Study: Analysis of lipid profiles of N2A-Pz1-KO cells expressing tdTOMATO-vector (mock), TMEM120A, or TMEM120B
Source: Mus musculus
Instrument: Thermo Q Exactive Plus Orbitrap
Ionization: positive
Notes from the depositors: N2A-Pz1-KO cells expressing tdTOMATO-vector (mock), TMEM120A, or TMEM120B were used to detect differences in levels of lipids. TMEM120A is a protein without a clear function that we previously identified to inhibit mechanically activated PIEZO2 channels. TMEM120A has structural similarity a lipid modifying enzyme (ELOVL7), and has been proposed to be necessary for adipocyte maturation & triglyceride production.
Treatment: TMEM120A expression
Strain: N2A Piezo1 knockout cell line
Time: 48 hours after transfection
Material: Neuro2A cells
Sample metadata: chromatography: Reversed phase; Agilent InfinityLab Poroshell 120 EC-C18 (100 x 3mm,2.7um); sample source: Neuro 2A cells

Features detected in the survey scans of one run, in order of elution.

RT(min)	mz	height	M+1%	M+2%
17.52	386.3770	3.0e5	-	-
17.52	951.9127	2.9e5	37	-
17.52	313.2882	2.8e5	29	-
17.52	938.8521	2.5e5	77	-
17.52	1019.9496	2.0e5	88	-
17.52	500.3706	1.8e5	34	-
17.52	429.4084	1.6e5	31	-
17.52	529.4392	1.5e5	-	-
17.52	548.4667	1.2e5	50	-
17.52	455.3869	1.2e5	-	-
17.52	487.3920	1.1e5	-	-
17.52	690.6956	9.9e4	-	-
17.52	762.6351	7.5e4	-	-
17.52	1012.9006	7.5e4	-	-
17.53	597.9359	3.0e5	-	-
17.53	883.8409	2.5e5	-	-
17.53	472.4354	2.0e5	30	-
17.53	651.6066	1.2e5	-	-
17.53	966.9316	1.1e5	-	-
17.53	945.8657	9.1e4	-	-
17.53	438.3782	8.1e4	-	-
17.53	593.9049	8.1e4	-	-
17.53	973.9333	7.4e4	-	-
17.54	950.9092	3.6e5	-	-
17.54	520.4355	3.0e5	-	-
17.54	430.2582	2.3e5	-	-
17.54	958.9140	9.2e4	83	-
17.54	962.0092	8.2e4	95	-
17.54	369.2743	7.7e4	-	-
17.54	369.4277	7.4e4	-	-
17.55	824.8052	4.7e5	72	-
17.55	501.4076	2.2e5	-	-
17.55	493.4073	1.5e5	-	-
17.55	1021.9566	1.1e5	-	-
17.55	369.1243	1.0e5	-	-
17.55	387.3802	8.4e4	-	-
17.56	964.9250	4.0e5	69	-
17.56	658.6507	2.1e5	54	-
17.56	679.6254	1.8e5	-	-
17.57	696.6643	5.0e5	55	18
17.57	976.9251	3.5e5	67	-
17.57	1010.8941	2.2e5	-	-
17.57	689.6922	1.9e5	-	-
17.57	913.8089	1.2e5	-	-
17.57	534.4512	1.1e5	44	-
17.57	696.6058	1.0e5	-	-
17.57	504.3524	8.6e4	-	-
17.57	464.2919	7.3e4	-	-
17.58	704.7113	5.7e5	27	-
17.58	506.4200	2.6e5	-	-
17.58	886.7899	2.3e5	-	-
17.58	530.4415	1.4e5	-	-
17.59	674.5916	6.6e5	30	-
17.59	990.9407	3.6e5	79	41
17.60	912.8055	3.9e5	-	-
17.60	885.7866	3.6e5	-	-
17.60	826.8119	9.9e4	-	-
17.60	369.5767	7.3e4	-	-
17.61	855.7760	1.0e5	-	-
17.61	430.8879	8.8e4	-	-
17.62	533.8839	3.2e5	-	-
17.62	973.8393	1.1e5	-	-
17.63	536.9570	1.4e5	-	-
17.63	978.9317	9.6e4	-	-
17.64	911.8022	5.7e5	-	-
17.64	694.6485	3.4e5	49	-
17.64	960.8893	2.7e5	-	-
17.64	856.7743	2.3e5	62	22
17.64	537.8785	2.2e5	-	-
17.64	1016.9566	1.6e5	-	-
17.64	479.3920	8.9e4	-	-
17.65	938.8214	2.4e5	35	-
17.66	968.8837	3.8e5	64	-
17.66	961.8967	1.7e5	-	-
17.66	1002.9406	1.7e5	78	-
17.67	937.8179	4.0e5	-	-
17.67	994.8995	1.6e5	71	-
17.67	1017.9599	1.3e5	42	-
17.67	882.7915	1.3e5	49	-
17.68	876.8364	4.4e5	61	-
17.68	330.3362	7.4e4	-	-
17.70	902.8519	9.9e4	-	-
17.72	959.8815	5.9e5	-	-
17.72	914.8521	4.4e5	63	-
17.72	598.9387	8.7e4	-	-
17.72	661.5886	1.1e5	-	-
17.72	963.8332	9.4e4	-	-
17.72	970.8917	8.2e4	-	-
17.73	383.3664	3.0e5	31	-
17.73	895.8505	1.2e5	-	-
17.73	656.6331	1.1e5	50	-
17.75	682.6496	2.2e5	58	-
17.75	842.8335	8.1e4	-	-
17.76	868.8569	1.5e5	28	-
17.76	551.5028	1.2e5	48	-
17.77	566.5581	6.9e5	21	-
17.77	594.5896	8.9e4	-	-
17.78	845.7827	2.8e5	26	-
17.78	921.8662	1.7e5	-	-
17.79	894.8470	2.2e5	-	-
17.79	579.5340	1.4e5	41	-
17.79	984.8931	1.1e5	-	-
17.79	537.5235	7.4e5	41	-
17.80	577.5184	8.4e4	-	-
17.81	593.5864	1.9e5	-	-
17.81	985.8977	9.5e4	-	-
17.82	871.7982	3.7e5	22	-
17.82	509.4922	1.6e5	-	-
17.82	849.8166	1.3e5	-	-
17.82	947.8820	1.1e5	-	-
17.84	920.8630	2.5e5	-	-
17.84	605.5495	8.6e4	-	-
17.85	893.8712	5.6e5	-	-
17.85	950.9366	2.1e5	-	-
17.85	431.2616	7.3e4	-	-
17.86	591.5703	7.0e5	-	-
17.86	940.8677	2.0e5	79	-
17.86	873.8250	1.9e5	-	-
17.87	847.8100	5.6e5	60	-
17.87	946.8780	1.6e5	-	-
17.88	563.5391	3.8e5	39	-
17.88	918.8825	3.6e5	66	-
17.88	974.9458	2.6e5	69	25
17.88	954.7697	9.8e4	43	-
17.88	1039.9289	9.6e4	-	-
17.89	592.5737	2.8e5	18	-
17.92	960.9300	3.1e5	65	24
17.94	896.8620	8.7e4	-	-
17.95	874.8284	9.6e4	-	-
17.98	978.9409	1.3e5	-	-
17.98	1038.9254	1.1e5	-	-
17.99	853.8401	2.5e5	32	-
17.99	921.8234	1.5e5	65	26
17.99	993.9599	7.8e4	40	-
18.00	913.8181	2.6e5	-	-
18.02	676.6074	4.0e5	-	-
18.02	992.9569	9.7e4	-	-
18.02	979.9443	8.1e4	-	-
18.02	663.6042	8.0e4	-	-
18.03	852.8368	4.2e5	-	-
18.03	914.8215	1.7e5	32	-
18.03	1004.9566	1.4e5	69	-
18.04	670.6489	6.5e5	57	13
18.04	702.6230	1.2e5	-	-
18.04	699.6845	9.3e4	-	-
18.04	675.6041	7.5e5	-	-
18.04	963.9099	1.6e5	33	-
18.04	724.6958	9.8e4	43	-
18.04	1019.9756	9.2e4	-	-
18.05	878.8523	5.9e5	61	-
18.05	939.8336	4.2e5	65	24
18.05	698.6810	1.3e5	-	-
18.05	677.6106	1.1e5	-	-
18.06	814.7273	8.1e4	-	-
18.07	1018.9722	1.2e5	-	-
18.08	701.6196	2.3e5	-	-
18.10	883.8078	9.9e4	-	-
18.10	1030.9722	8.9e4	70	33
18.11	965.8493	2.8e5	66	24
18.11	989.9284	9.1e4	38	-
18.11	904.8680	2.9e5	59	-
18.14	884.8064	1.8e5	-	-
18.15	986.9097	5.5e5	70	31
18.15	996.9152	1.7e5	68	-
18.15	991.8652	7.8e4	-	-
18.17	885.8089	1.1e5	-	-
18.17	886.8366	7.9e4	-	-
18.17	942.8837	1.8e5	62	-
18.17	887.8398	7.3e4	-	-
18.23	912.8527	1.0e5	74	-
18.23	922.8787	1.5e5	61	-
18.23	538.5270	1.5e5	22	-
18.26	936.9304	5.1e5	70	23
18.26	950.9462	4.3e5	64	23
18.27	849.8263	4.3e5	62	20
18.27	895.8825	3.9e5	31	7
18.27	537.5236	3.5e5	-	-
18.28	565.5548	5.6e5	44	9
18.28	593.5861	5.1e5	47	-
18.28	948.8941	1.7e5	74	-
18.29	869.8623	3.2e5	17	-
18.31	921.9024	3.7e5	-	-
18.31	976.9617	3.6e5	70	26
18.31	619.6016	1.4e5	49	-
18.31	974.9098	1.1e5	-	-
18.32	962.9459	4.3e5	70	27
18.33	563.5391	1.8e5	41	-
18.33	592.5738	8.0e4	-	-
18.35	875.8415	2.6e5	68	26
18.36	591.5704	2.0e5	-	-
18.36	922.9085	1.3e5	-	-
18.36	989.9651	1.2e5	-	-
18.36	1003.9810	9.1e4	-	-
18.37	946.9143	2.2e5	67	-
18.37	901.8567	8.1e4	-	-
18.37	975.9130	8.0e4	-	-
18.38	924.8421	3.6e5	33	-
18.39	1002.9772	1.2e5	-	-
18.40	988.9616	1.7e5	-	-
18.42	923.8387	5.3e5	-	-
18.43	949.8548	8.3e4	-	-
18.47	944.8992	4.6e5	66	-
18.49	939.9042	9.5e4	-	-
18.49	941.8497	2.8e5	69	-
18.50	880.8684	2.2e5	68	-
18.53	938.9010	4.2e5	-	-
18.53	969.8719	9.6e4	27	-
18.53	1006.9726	8.9e4	-	-
18.53	943.8564	7.5e4	-	-
18.54	991.9428	1.4e5	-	-
18.55	906.8840	3.1e5	67	-
18.56	967.8652	4.0e5	66	-
18.56	1032.9882	1.1e5	78	30
18.57	1047.0040	7.6e4	-	-
18.58	691.6354	7.5e4	54	-
18.59	703.6355	1.0e5	52	14
18.59	933.9032	9.6e4	-	-
18.61	729.6512	8.3e4	59	-
18.61	698.6803	7.8e4	-	-
18.62	724.6958	2.2e5	51	-
18.63	993.8809	2.2e5	74	25
18.64	1014.9413	2.9e5	71	-
18.64	932.8997	1.5e5	-	-
18.77	950.9100	9.4e4	76	-
18.80	878.8613	1.1e5	34	-
18.81	593.5863	1.6e5	43	-
18.81	976.9256	1.2e5	81	-
18.81	899.8392	7.3e5	61	22
18.81	964.9618	2.5e5	67	22
18.81	978.9778	1.7e5	70	29
18.81	537.5238	1.6e5	39	-
18.82	903.8731	1.3e5	-	-
18.83	565.5550	2.5e5	42	9
18.83	877.8577	1.7e5	-	-
18.84	621.6175	1.3e5	48	11
18.85	990.9776	2.2e5	69	-
18.85	591.5706	7.7e4	-	-
18.86	949.9341	2.2e5	34	-
18.87	1004.9933	1.8e5	69	29
18.87	1002.9414	7.3e4	71	-
18.88	923.9137	2.1e5	-	-
18.89	1016.9931	8.8e4	-	-
18.90	974.9459	1.3e5	77	-
18.90	904.8767	9.5e4	-	-
18.90	563.5393	8.6e4	-	-
18.93	951.8703	3.5e5	69	24
18.98	972.9308	2.0e5	78	-
19.08	969.8811	2.0e5	69	25
19.09	908.8998	1.2e5	69	-
19.11	995.8968	2.7e5	68	26
19.12	934.9155	1.7e5	-	-
19.14	935.9190	1.1e5	33	-
19.14	1019.9747	8.3e4	-	-
19.19	1016.9572	6.0e5	76	31
19.19	1021.9125	1.1e5	81	33
19.19	960.9311	7.3e4	77	-
19.21	1042.9729	1.1e5	81	-
19.23	752.7273	4.5e5	55	15
19.23	757.6825	1.8e5	58	17
19.38	928.8740	2.7e5	36	-
19.38	925.9253	8.5e4	20	-
19.38	905.8889	8.3e4	63	30
19.39	565.5551	9.0e4	51	-
19.41	927.8706	4.2e5	-	-
19.41	992.9933	1.2e5	69	-
19.42	1007.0091	8.8e4	-	-
19.43	1033.0249	8.8e4	-	-
19.44	954.8895	3.3e5	-	-
19.44	977.9653	1.1e5	38	15
19.46	953.8861	4.6e5	-	-
19.46	976.9573	2.1e5	-	-
19.46	951.9451	1.2e5	29	-
19.47	1019.0089	1.2e5	79	31
19.48	955.8927	1.1e5	-	-
19.50	974.9466	6.7e5	73	-
19.51	979.9019	1.7e5	73	29
19.57	1000.9626	9.2e4	69	-
19.70	992.9576	3.3e5	76	25
19.70	997.9129	7.4e4	63	24
19.72	360.3232	2.5e5	-	-
19.76	1018.9732	5.7e5	74	28
19.77	1023.9284	1.2e5	74	-
19.77	962.9470	7.9e4	72	29
19.77	1046.9966	1.0e5	41	16
19.78	1044.9888	3.2e5	-	-
19.82	360.3233	2.6e5	-	-
19.82	1045.9922	2.4e5	-	-
19.83	1164.0554	8.0e4	43	-
19.86	1163.0520	9.6e4	-	-
19.91	1071.0044	8.4e4	79	-
19.93	785.7139	8.5e4	65	-
19.95	780.7586	1.7e5	63	-
19.96	759.6983	1.0e5	50	16
19.97	754.7430	8.5e4	61	-
20.08	956.9054	1.2e5	36	10
20.09	950.9468	6.4e5	66	23
20.10	955.9020	2.0e5	-	-
20.11	981.9177	1.9e5	-	-
20.13	976.9625	7.0e5	71	27
20.16	982.9210	1.4e5	-	-
20.18	1002.9781	2.4e5	75	37
20.41	1020.9889	8.6e4	76	-
20.43	1047.0046	3.5e5	75	30
20.47	1051.9598	8.4e4	-	-
20.50	1073.0201	3.2e5	76	32
20.50	1077.9754	7.9e4	69	-
20.55	1191.0834	1.1e5	79	-
20.58	1100.0392	8.0e4	-	-
20.61	1099.0358	9.4e4	-	-
20.70	360.3233	2.7e5	-	-
20.73	369.3513	4.0e5	-	-
20.77	370.3546	1.2e5	-	-
20.83	978.9784	1.8e5	77	-
20.89	1004.9939	2.5e5	69	-
20.93	1031.0096	8.3e4	84	-
20.98	441.2972	7.8e4	-	-
21.16	375.1563	1.7e5	-	-
21.24	1075.0357	2.3e5	72	30
21.30	307.0991	9.7e4	-	-
21.33	361.3265	7.3e4	-	-
21.34	1101.0513	2.2e5	83	37
21.39	1127.0671	7.3e4	-	-
21.45	413.2658	8.3e4	-	-
21.67	393.2970	7.7e4	-	-
21.74	1033.0251	1.0e5	75	30
21.79	555.8892	7.9e4	-	-
22.07	516.2088	2.3e5	25	10
22.10	331.2088	7.9e4	-	-
22.19	383.2036	4.9e5	20	-
22.19	365.1057	1.4e5	12	-
22.19	360.1502	1.1e5	15	-
22.21	399.1782	1.2e5	19	-
22.22	365.1357	1.5e5	-	-
22.22	337.1044	1.5e5	20	-
22.24	433.0049	3.6e5	11	2
22.24	515.0083	2.1e5	13	3
22.24	597.0113	7.9e4	17	-
22.26	351.0017	4.7e5	9	2
22.28	874.6541	1.5e5	50	18
22.29	329.0071	1.4e5	10	14
22.29	812.5424	1.2e5	45	-
22.30	846.6228	1.3e5	50	17
22.30	818.5917	7.9e4	50	16
22.34	353.2225	7.6e4	-	-
22.38	790.5601	3.9e5	47	13
22.38	762.5288	9.4e4	44	12
22.43	777.3288	8.4e4	-	-
22.57	404.9933	1.1e5	-	-
22.64	322.9901	1.8e5	11	-
22.64	361.1020	8.8e4	10	-
22.66	301.0445	1.3e5	-	-
22.67	319.0551	1.2e5	6	4
22.70	377.0795	8.3e4	-	-
22.75	496.9571	1.5e5	14	-
22.77	414.9537	1.2e5	-	-
22.84	316.9970	8.0e4	-	-
